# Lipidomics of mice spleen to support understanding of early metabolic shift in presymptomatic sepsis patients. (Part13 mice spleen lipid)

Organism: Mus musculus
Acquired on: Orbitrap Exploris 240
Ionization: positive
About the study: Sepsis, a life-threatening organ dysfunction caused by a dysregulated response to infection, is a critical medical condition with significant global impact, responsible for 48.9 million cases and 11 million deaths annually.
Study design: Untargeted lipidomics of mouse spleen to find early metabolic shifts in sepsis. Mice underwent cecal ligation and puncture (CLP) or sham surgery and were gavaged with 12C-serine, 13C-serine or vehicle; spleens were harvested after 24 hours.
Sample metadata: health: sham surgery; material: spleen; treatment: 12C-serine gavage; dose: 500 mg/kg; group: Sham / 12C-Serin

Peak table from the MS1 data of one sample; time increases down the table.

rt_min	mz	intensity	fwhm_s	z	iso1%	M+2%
0.55	221.170	1.9e6	3	-	-	-
0.55	241.215	1.6e6	3	-	-	-
0.55	362.759	1.3e6	2	-	-	-
0.55	441.332	8.1e5	3	-	-	-
0.55	315.204	5.4e5	4	-	-	-
0.56	768.537	1.9e6	3	1	43	-
0.56	652.412	1.6e6	3	-	-	-
0.56	204.123	1.4e6	2	-	-	-
0.56	696.438	1.1e6	3	-	-	-
0.56	256.851	1.0e6	3	-	-	-
0.56	467.302	5.2e5	2	-	-	-
0.56	445.288	5.1e5	2	-	-	-
0.57	476.307	5.7e6	3	1	26	-
0.57	371.228	4.3e6	4	-	-	-
0.57	349.183	4.1e6	2	-	-	-
0.57	520.333	3.8e6	3	1	47	-
0.57	453.210	3.8e6	2	-	-	-
0.57	564.359	2.8e6	3	-	-	-
0.57	608.385	2.6e6	3	-	-	-
0.57	246.206	7.5e5	3	-	-	-
0.57	586.379	4.0e5	3	-	-	-
0.57	293.191	3.7e5	3	-	-	-
0.58	217.105	4.9e6	4	-	-	-
0.58	233.079	3.5e6	3	-	-	-
0.58	328.233	2.6e6	3	-	-	-
0.58	284.207	1.7e6	4	-	-	-
0.58	400.291	1.3e6	3	-	-	-
0.58	351.243	1.2e6	4	3	45	-
0.58	372.259	1.1e6	4	-	-	-
0.58	216.196	7.9e5	4	-	-	-
0.58	244.191	7.7e5	6	-	-	-
0.58	360.238	6.1e5	3	-	-	-
0.58	490.322	4.9e5	3	-	-	-
0.59	230.175	3.9e6	3	-	-	-
0.59	526.361	3.4e6	3	2	57	-
0.59	272.186	3.3e6	3	-	-	-
0.59	300.700	3.0e6	3	-	-	-
0.59	358.244	2.3e6	2	-	-	-
0.59	309.127	2.3e6	3	-	-	-
0.59	460.254	2.1e6	3	-	-	-
0.59	342.212	1.3e6	3	-	-	-
0.59	248.222	1.3e6	3	-	-	-
0.59	372.222	1.2e6	3	-	-	-
0.59	244.227	1.2e6	4	-	-	-
0.59	314.217	1.1e6	3	-	-	-
0.59	435.282	6.2e5	4	-	-	-
0.60	348.210	2.8e6	3	-	-	-
0.60	356.228	1.6e6	3	-	-	-
0.60	279.116	1.6e6	3	-	-	-
0.60	400.254	1.3e6	3	-	-	-
0.60	416.228	1.3e6	3	-	-	-
0.60	325.222	1.0e6	3	-	-	-
0.60	514.356	8.0e5	3	-	-	-
0.60	387.173	5.7e5	4	-	-	-
0.60	258.206	4.7e5	5	-	-	-
0.61	574.285	1.6e6	3	-	-	-
0.61	743.432	5.2e5	5	-	-	-
0.61	312.202	4.4e5	4	-	-	-
0.62	203.086	1.8e6	5	-	-	-
0.62	358.258	1.7e6	4	-	-	-
0.62	398.770	1.2e6	2	-	-	-
0.62	227.451	5.1e5	5	-	-	-
0.62	414.248	5.0e5	3	-	-	-
0.63	583.377	3.9e6	3	2	75	-
0.63	316.238	5.5e5	4	-	-	-
0.65	247.144	1.4e6	5	-	-	-
0.65	327.067	1.3e6	3	-	-	-
0.65	309.227	1.3e6	5	-	-	-
0.65	236.024	1.2e6	4	-	-	-
0.65	429.220	1.2e6	5	-	-	-
0.65	224.084	1.0e6	3	-	-	-
0.65	667.950	9.9e5	7	2	105	-
0.65	389.589	7.3e5	3	-	-	-
0.65	329.064	6.2e5	5	-	-	-
0.65	298.216	5.6e5	5	-	-	-
0.65	284.994	5.3e5	3	-	-	-
0.65	226.081	4.6e5	3	-	-	-
0.66	221.074	5.3e6	5	1	9	-
0.66	219.174	3.4e6	5	1	18	-
0.66	375.210	2.7e6	5	1	22	-
0.66	367.269	1.5e6	5	1	21	-
0.66	282.996	8.6e5	5	-	-	-
0.66	367.098	7.6e5	3	-	-	-
0.66	226.180	7.2e5	4	-	-	-
0.66	358.222	6.4e5	5	-	-	-
0.66	238.023	5.4e5	3	-	-	-
0.66	300.181	4.0e5	3	-	-	-
0.66	570.824	3.8e5	3	-	-	-
0.67	292.263	2.5e6	5	1	22	-
0.67	344.207	2.5e6	5	1	15	-
0.67	357.215	1.5e6	5	-	-	-
0.67	724.966	1.5e6	10	1	33	-
0.67	384.296	1.3e6	5	-	-	-
0.67	250.178	1.0e6	5	-	-	-
0.67	442.337	7.0e5	5	-	-	-
0.67	266.152	5.7e5	4	-	-	-
0.67	251.185	5.3e5	5	-	-	-
0.68	713.422	5.4e6	6	1	42	10
0.68	445.636	1.2e6	5	3	80	-
0.68	483.646	6.9e5	5	3	140	-
0.68	267.149	4.1e5	3	-	-	-
0.68	276.056	4.1e5	3	-	-	-
0.69	399.070	1.2e6	3	-	-	-
0.69	220.213	4.7e5	5	-	-	-
0.70	439.101	2.3e6	3	-	-	-
0.70	228.196	2.2e6	5	-	-	-
0.70	441.099	1.0e6	3	-	-	-
0.70	219.712	7.7e5	6	-	-	-
0.70	372.238	3.9e5	3	-	-	-
0.71	299.062	1.4e6	5	-	-	-
0.71	627.385	1.1e6	4	-	-	-
0.72	267.001	5.2e6	4	-	-	-
0.72	268.999	2.1e6	5	-	-	-
0.72	202.123	1.1e6	3	-	-	-
0.73	446.254	4.1e6	6	1	37	-
0.73	619.283	3.8e6	3	-	-	-
0.73	587.312	2.3e6	3	-	-	-
0.73	477.380	2.3e6	4	-	-	-
0.73	308.027	1.5e6	5	-	-	-
0.73	421.317	1.5e6	5	-	-	-
0.73	502.279	1.2e6	5	-	-	-
0.73	476.266	6.6e5	6	-	-	-
0.74	652.303	6.0e6	4	1	26	38
0.74	299.121	4.9e6	3	1	16	-
0.74	203.086	4.3e6	4	-	-	-
0.74	219.095	2.8e6	5	-	-	-
0.74	498.804	1.7e6	8	-	-	-
0.74	441.209	1.6e6	5	-	-	-
0.74	547.280	1.6e6	4	-	-	-
0.74	910.491	1.3e6	5	-	-	-
0.75	516.332	4.6e6	4	1	44	-
0.75	736.354	4.2e6	5	1	48	-
0.75	851.397	3.6e6	3	1	62	-
0.75	703.395	3.2e6	3	-	-	-
0.75	473.264	2.9e6	4	-	-	-
0.75	325.026	1.9e6	3	-	-	-
0.75	279.123	1.7e6	3	-	-	-
0.75	277.107	1.6e6	4	-	-	-
0.75	680.292	1.2e6	4	-	-	-
0.75	540.362	1.1e6	6	-	-	-
0.75	500.301	1.1e6	5	-	-	-
0.75	472.291	7.2e5	5	-	-	-
0.77	223.064	3.2e6	6	-	-	-
0.77	289.191	2.5e6	4	-	-	-
0.77	514.297	1.8e6	7	-	-	-
0.77	516.295	1.3e6	5	-	-	-
0.77	208.072	1.3e6	3	-	-	-
0.78	996.600	8.1e5	8	-	-	-
0.79	725.468	1.1e6	4	-	-	-
0.79	640.393	1.1e6	9	-	-	-
0.79	367.104	8.9e5	3	-	-	-
0.79	385.201	6.3e5	3	-	-	-
0.80	228.269	1.1e6	3	-	-	-
0.80	499.305	9.9e5	9	-	-	-
0.80	483.646	9.5e5	4	3	107	-
0.80	357.023	8.3e5	3	-	-	-
0.80	725.970	4.1e5	3	-	-	-
0.80	738.355	3.8e5	3	-	-	-
0.81	281.111	1.4e6	3	-	-	-
0.81	295.101	8.6e5	3	-	-	-
0.81	413.073	7.8e5	4	-	-	-
0.81	272.258	7.0e5	2	-	-	-
0.81	219.712	5.2e5	6	-	-	-
0.82	355.070	4.1e6	5	1	28	18
0.82	219.187	1.4e6	3	-	-	-
0.82	390.219	5.8e5	3	-	-	-
0.82	429.227	5.8e5	3	-	-	-
0.82	578.708	4.1e5	10	-	-	-
0.83	214.253	6.2e5	3	-	-	-
0.84	373.081	6.8e5	7	1	33	20
0.84	436.149	5.3e5	5	1	42	-
0.85	472.306	6.9e5	3	1	42	-
0.85	253.180	5.9e5	3	-	-	-
0.85	335.133	5.4e5	5	1	21	-
0.86	452.322	1.5e6	4	1	25	-
0.86	307.033	5.6e5	3	-	-	-
0.86	533.285	4.8e5	5	1	27	-
0.87	470.290	3.6e6	3	1	32	-
0.87	304.300	1.7e6	4	1	23	-
0.87	567.364	1.0e6	4	1	31	-
0.87	414.228	9.0e5	3	-	-	-
0.87	792.568	5.4e5	5	1	37	-
0.88	297.082	4.1e6	3	-	-	-
0.88	299.062	2.8e6	4	1	22	13
0.88	225.043	2.0e6	4	-	-	-
0.88	224.062	1.5e6	3	1	7	-
0.88	225.060	1.2e6	4	-	-	-
0.88	337.075	9.2e5	5	-	-	-
0.88	748.542	8.6e5	5	1	41	12
0.88	281.051	8.4e5	5	1	15	14
0.88	298.082	7.8e5	3	-	-	-
0.88	315.093	6.9e5	3	1	19	-
0.88	399.045	6.2e5	3	1	29	-
0.88	299.078	6.0e5	3	1	15	-
0.88	450.204	5.6e5	3	-	-	-
0.88	530.348	5.5e5	4	1	35	-
0.88	227.022	5.3e5	5	-	-	-
0.88	339.153	4.4e5	6	1	21	-
0.88	248.059	4.0e5	5	-	-	-
0.88	353.049	3.8e5	4	1	23	28
0.88	332.120	3.7e5	3	-	-	-
0.90	506.267	3.2e6	3	1	31	31
0.90	266.150	3.1e6	3	1	13	-
0.90	210.087	2.5e6	3	1	10	-
0.90	433.178	2.4e6	4	1	24	31
0.90	704.516	1.2e6	5	1	33	-
0.90	578.374	7.8e5	11	-	-	-
0.90	478.236	5.6e5	3	1	34	37
0.91	660.489	1.4e6	5	1	37	10
0.91	866.556	5.0e5	10	2	96	-
0.91	265.079	4.7e5	4	1	17	-
0.92	616.463	1.7e6	5	1	34	8
0.93	572.437	1.8e6	5	1	30	7
0.93	447.099	5.9e5	9	1	39	-
0.94	310.235	2.3e6	3	1	18	-
0.94	350.173	4.5e5	3	1	17	-
0.95	528.411	1.8e6	6	1	29	6
0.95	468.389	3.9e5	6	1	25	-
0.96	484.384	1.7e6	8	1	26	7
0.96	514.358	3.7e5	4	2	54	-
0.97	806.584	5.8e5	5	1	50	-
0.97	492.346	4.7e5	4	2	58	-
0.98	244.227	1.8e6	3	1	15	-
0.98	440.358	1.7e6	8	1	25	-
0.98	470.332	6.0e5	4	2	50	-
0.98	922.630	4.3e5	4	1	47	23
0.99	396.332	1.3e6	9	-	-	-
0.99	762.557	9.0e5	5	1	43	14
0.99	878.605	8.8e5	3	1	46	18
0.99	448.319	6.4e5	3	2	44	-
0.99	429.089	5.4e5	10	1	43	28
0.99	503.114	5.0e5	5	1	27	14
1.00	568.340	4.1e6	5	1	33	8
1.00	834.578	1.6e6	4	1	50	16
1.00	494.324	1.6e6	7	1	23	-
1.00	718.531	1.4e6	5	1	40	12
1.00	442.295	8.0e5	3	1	33	-
1.00	372.311	7.1e5	5	1	21	-
1.00	349.235	5.7e5	5	1	25	-
1.00	309.242	5.4e5	5	1	26	-
1.00	379.306	4.2e5	9	1	23	-
1.01	790.552	2.7e6	4	1	44	12
1.01	674.505	1.7e6	5	1	35	9
1.01	325.237	8.4e5	5	1	20	-
1.03	630.479	2.1e6	5	1	35	8
1.03	293.211	1.2e6	4	1	18	-
1.03	781.982	6.0e5	10	2	133	-
1.03	510.168	5.3e5	10	1	45	33
1.03	370.295	4.9e5	4	-	-	-
1.03	347.220	4.6e5	3	-	-	-
1.03	307.227	4.4e5	3	-	-	-
1.03	425.775	4.1e5	6	2	47	-
1.04	746.526	4.4e6	5	1	39	10
1.04	526.293	2.4e6	3	1	32	-
1.04	850.542	8.1e5	7	1	47	17
1.04	277.216	5.8e5	5	-	-	-
1.04	357.049	4.7e5	13	-	-	-
1.04	521.657	4.4e5	12	3	80	-
1.04	416.337	4.0e5	3	-	-	-
1.05	586.453	2.6e6	5	1	26	-
1.07	542.426	2.6e6	5	1	34	-
1.07	322.077	2.4e6	4	1	18	-
1.07	406.138	2.2e6	4	1	38	16
1.07	341.108	1.8e6	4	1	37	-
1.07	283.030	1.7e6	4	-	-	-
1.07	203.086	1.4e6	5	-	-	-
1.07	249.058	7.5e5	4	-	-	-
1.07	228.022	6.9e5	5	-	-	-
1.07	229.019	6.0e5	3	-	-	-
1.07	455.101	5.0e5	5	-	-	-
1.08	227.022	5.0e6	4	-	-	-
1.08	282.050	4.9e6	3	-	-	-
1.08	248.059	4.4e6	4	-	-	-
1.08	283.047	3.4e6	3	1	22	-
1.08	498.400	3.1e6	3	1	27	-
1.08	207.033	3.0e6	4	-	-	-
1.08	554.287	2.1e6	3	1	29	-
1.08	226.042	2.1e6	4	-	-	-
1.08	227.040	1.9e6	4	-	-	-
1.08	250.038	1.5e6	4	-	-	-
1.08	229.001	1.4e6	4	-	-	-
1.08	448.185	1.4e6	5	1	48	26
1.08	570.356	1.3e6	3	1	32	-
1.08	420.154	1.2e6	4	1	30	-
1.08	393.106	1.1e6	4	-	-	-
1.08	443.236	9.5e5	4	-	-	-
1.08	301.077	9.4e5	4	-	-	-
1.08	549.045	8.1e5	4	-	-	-
1.08	473.064	7.6e5	4	-	-	-
1.08	375.096	7.3e5	4	-	-	-
1.08	209.102	7.1e5	3	-	-	-
1.08	267.036	6.2e5	4	-	-	-
1.08	478.177	5.2e5	5	-	-	-
1.08	209.011	5.2e5	4	-	-	-
1.08	250.056	4.9e5	3	-	-	-
1.08	397.098	4.8e5	4	-	-	-
1.08	397.335	4.7e5	3	-	-	-
1.08	208.032	4.6e5	3	-	-	-
1.08	565.019	4.4e5	4	-	-	-
1.08	338.230	4.3e5	3	-	-	-
1.08	504.827	4.2e5	7	-	-	-
1.08	776.573	4.2e5	7	1	57	-
1.08	285.009	4.0e5	3	-	-	-
1.08	209.030	3.9e5	5	-	-	-
1.09	502.293	4.7e6	4	1	23	-
1.09	448.342	1.4e6	5	-	-	-
1.09	233.190	6.7e5	3	-	-	-
1.09	572.335	5.0e5	3	-	-	-
1.09	874.092	4.2e5	3	-	-	-
1.09	820.600	4.0e5	5	-	-	-
1.10	335.279	1.4e6	4	-	-	-
1.10	620.358	1.3e6	3	1	29	-
1.10	564.296	1.0e6	3	-	-	-
1.10	352.306	5.8e5	9	-	-	-
1.10	442.353	4.4e5	3	-	-	-
1.11	454.374	2.2e6	5	1	26	-
1.11	332.331	7.0e5	3	1	24	-
1.11	732.546	6.0e5	4	1	39	-
1.12	410.348	1.8e6	5	1	24	-
1.12	424.342	1.3e6	4	1	25	-
1.12	393.321	5.4e5	4	-	-	-
1.12	478.293	5.3e5	3	-	-	-
1.12	528.309	5.2e5	3	-	-	-
1.14	530.288	3.1e6	3	1	22	7
1.14	291.253	8.5e5	4	-	-	-
1.14	688.521	7.0e5	6	1	40	-
1.15	482.369	2.9e6	4	1	27	-
1.16	349.295	1.3e6	5	1	21	-
1.16	644.494	7.0e5	6	1	32	-
1.17	438.343	1.9e6	4	1	24	-
1.17	355.284	9.7e5	6	1	21	-
1.17	366.321	6.3e5	5	1	23	-
1.17	395.277	4.5e5	5	-	-	-
1.18	546.356	1.9e6	5	1	32	6
1.18	600.468	8.3e5	6	1	39	-
1.18	556.304	4.8e5	4	1	29	-
1.18	418.353	4.4e5	4	1	27	-
1.19	305.269	4.8e5	5	1	22	-
1.20	556.442	7.7e5	6	1	32	6
1.20	394.316	5.2e5	3	1	22	-
1.20	377.290	4.7e5	3	1	23	-
1.22	326.378	5.3e5	3	1	27	-
1.22	356.389	4.0e5	4	1	28	-
1.22	227.201	3.9e5	5	1	14	-
1.23	282.279	1.3e6	4	1	20	-
1.23	300.290	8.2e5	4	1	20	-
1.23	521.118	8.0e5	9	1	48	36
1.23	512.416	7.8e5	7	1	29	-
1.23	584.187	5.6e5	5	1	50	32
1.24	415.073	4.1e5	4	1	39	25
1.26	468.390	7.6e5	8	1	31	-
1.27	732.547	4.9e5	4	1	38	-
1.29	688.521	7.9e5	4	1	37	7
1.29	424.363	6.5e5	7	1	24	-
1.29	284.331	4.6e5	4	1	23	-
1.29	492.324	4.3e5	4	1	28	-
1.30	330.337	9.3e5	4	1	22	-
1.30	548.386	8.1e5	5	1	33	9
1.30	475.297	3.7e5	4	1	44	19
1.31	572.371	1.2e6	5	1	34	8
1.32	644.494	1.3e6	4	1	38	6
1.32	293.248	6.2e5	5	1	23	-
1.32	363.310	4.1e5	6	1	23	-
1.33	522.355	5.2e6	5	-	-	-
1.33	331.224	4.2e5	5	1	26	-
1.33	614.484	3.8e5	8	1	35	-
1.34	600.468	1.8e6	4	1	36	7
1.34	482.136	1.1e6	3	1	39	26
1.34	447.099	8.7e5	3	1	43	27
1.35	518.322	7.6e5	4	1	29	-
1.35	302.305	4.4e5	3	1	24	-
1.35	570.458	4.1e5	6	1	40	-
1.37	277.216	9.5e5	5	1	20	-
1.37	317.247	8.9e5	3	1	24	-
1.37	526.431	4.0e5	5	-	-	-
1.38	309.242	2.9e6	6	1	19	-
1.38	449.079	2.8e6	3	1	39	-
1.38	556.442	2.4e6	4	1	29	6
1.38	431.068	1.8e6	3	1	41	26
1.38	224.128	8.5e5	37	-	-	-
1.38	494.137	8.0e5	2	-	-	-
1.38	530.324	7.9e5	3	1	34	-
1.38	466.106	6.7e5	2	1	43	-
1.38	382.332	4.4e5	4	-	-	-
1.38	482.405	3.9e5	4	1	31	-
1.39	426.358	3.4e6	5	-	-	-
1.40	512.415	3.2e6	3	1	36	-
1.41	523.205	5.5e6	6	-	-	-
1.41	512.184	1.9e6	6	-	-	-
1.41	270.315	1.4e6	3	-	-	-
1.42	207.032	5.7e6	4	-	-	-
1.42	283.030	4.1e6	5	-	-	-
1.42	227.040	3.8e6	4	-	-	-
1.42	283.048	3.8e6	5	-	-	-
1.42	494.173	3.5e6	6	1	50	-
1.42	341.109	3.4e6	5	-	-	-
1.42	524.202	3.1e6	6	1	29	-
1.42	250.038	2.8e6	5	-	-	-
1.42	241.074	2.6e6	5	-	-	-
1.42	285.010	2.2e6	3	-	-	-
